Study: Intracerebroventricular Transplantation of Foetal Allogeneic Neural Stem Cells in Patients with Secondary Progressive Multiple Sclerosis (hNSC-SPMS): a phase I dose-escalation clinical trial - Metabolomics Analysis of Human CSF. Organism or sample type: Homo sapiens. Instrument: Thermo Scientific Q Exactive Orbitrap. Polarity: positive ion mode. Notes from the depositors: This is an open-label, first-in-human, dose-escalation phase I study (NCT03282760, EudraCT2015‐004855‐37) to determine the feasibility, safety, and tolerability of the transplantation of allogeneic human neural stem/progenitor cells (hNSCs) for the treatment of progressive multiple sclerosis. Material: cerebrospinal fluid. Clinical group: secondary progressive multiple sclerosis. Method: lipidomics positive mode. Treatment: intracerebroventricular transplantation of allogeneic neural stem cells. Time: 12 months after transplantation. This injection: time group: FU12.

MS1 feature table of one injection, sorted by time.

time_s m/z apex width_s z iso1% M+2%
11 164.920 2.8e5 7 - - -
12 318.970 2.8e5 9 - - -
12 148.982 2.2e5 10 - - -
12 472.885 2.1e5 7 - - -
12 217.105 1.9e5 11 - - -
12 185.128 1.5e5 6 - - -
13 420.743 1.7e5 7 - - -
14 560.705 1.9e5 7 - - -
16 316.939 2.0e5 7 - - -
17 568.661 2.8e5 7 - - -
17 646.785 2.8e5 7 - - -
17 792.623 2.7e5 7 - - -
17 704.744 2.7e5 6 - - -
17 250.920 2.7e5 7 - - -
17 770.574 2.7e5 7 - - -
17 796.618 2.4e5 7 - - -
17 564.585 2.4e5 7 - - -
17 496.929 2.4e5 10 - - -
17 332.923 2.4e5 9 - - -
17 714.614 2.4e5 7 - - -
17 330.753 2.4e5 7 - - -
17 924.711 2.4e5 7 - - -
17 898.670 2.3e5 6 - - -
17 518.804 2.3e5 7 - - -
17 756.711 2.3e5 7 - - -
17 900.667 2.3e5 6 - - -
17 600.806 2.3e5 7 - - -
17 762.703 2.2e5 7 - - -
17 650.665 2.2e5 7 - - -
17 876.622 2.2e5 7 - - -
17 874.625 2.1e5 7 - - -
17 820.663 2.0e5 6 - - -
17 306.906 2.0e5 9 - - -
17 165.014 2.0e5 12 - - -
17 294.842 1.8e5 6 - - -
17 578.932 1.7e5 9 - - -
17 414.753 1.7e5 6 - - -
17 498.926 1.6e5 6 - - -
17 838.713 1.5e5 6 - - -
18 331.002 2.8e5 12 - - -
18 460.820 2.7e5 9 - - -
18 946.759 2.7e5 9 - - -
18 866.754 2.6e5 9 - - -
18 832.839 2.6e5 7 - - -
18 434.803 2.5e5 7 - - -
18 482.913 2.5e5 9 - - -
18 506.825 2.5e5 11 - - -
18 520.974 2.4e5 11 - - -
18 482.867 2.3e5 10 - - -
18 438.971 2.3e5 11 - - -
18 890.798 2.2e5 7 - - -
18 542.848 2.2e5 9 - - -
18 187.058 2.1e5 10 - - -
18 176.066 2.1e5 9 - - -
18 540.851 2.0e5 10 - - -
18 922.715 2.0e5 7 - - -
18 458.823 1.9e5 9 - - -
18 642.707 1.9e5 7 - - -
18 588.827 1.9e5 7 - - -
18 886.803 1.9e5 7 - - -
18 378.842 1.6e5 7 - - -
18 504.744 1.6e5 9 - - -
18 586.747 1.5e5 9 - - -
18 288.980 1.4e5 10 - - -
18 318.887 1.4e5 6 - - -
19 606.797 2.8e5 11 - - -
19 912.844 2.7e5 9 - - -
19 152.022 2.7e5 7 - - -
19 154.059 2.7e5 11 - - -
19 774.880 2.6e5 9 - - -
19 588.961 2.6e5 5 - - -
19 584.749 2.6e5 11 - - -
19 666.753 2.5e5 9 - - -
19 910.847 2.5e5 9 - - -
19 442.791 2.4e5 11 - - -
19 207.014 2.3e5 7 - - -
19 402.887 2.3e5 11 - - -
19 210.050 2.1e5 9 - - -
19 994.848 2.0e5 7 - - -
19 528.788 2.0e5 10 - - -
19 748.756 1.8e5 9 - - -
19 286.943 1.6e5 7 - - -
19 622.854 1.5e5 7 - - -
19 610.791 1.5e5 9 - - -
19 413.005 1.4e5 11 - - -
21 690.797 2.8e5 12 - - -
21 772.802 2.7e5 10 - - -
21 770.804 2.7e5 5 - - -
21 564.895 2.6e5 11 - - -
21 386.829 2.6e5 12 - - -
21 958.936 2.5e5 5 - - -
21 484.864 2.4e5 11 - - -
21 876.851 2.4e5 5 - - -
21 688.800 2.3e5 11 - - -
21 627.021 2.3e5 5 - - -
21 566.893 2.3e5 10 - - -
21 646.897 2.1e5 5 - - -
21 530.956 2.0e5 5 - - -
21 506.912 2.0e5 5 - - -
21 552.833 1.9e5 5 - - -
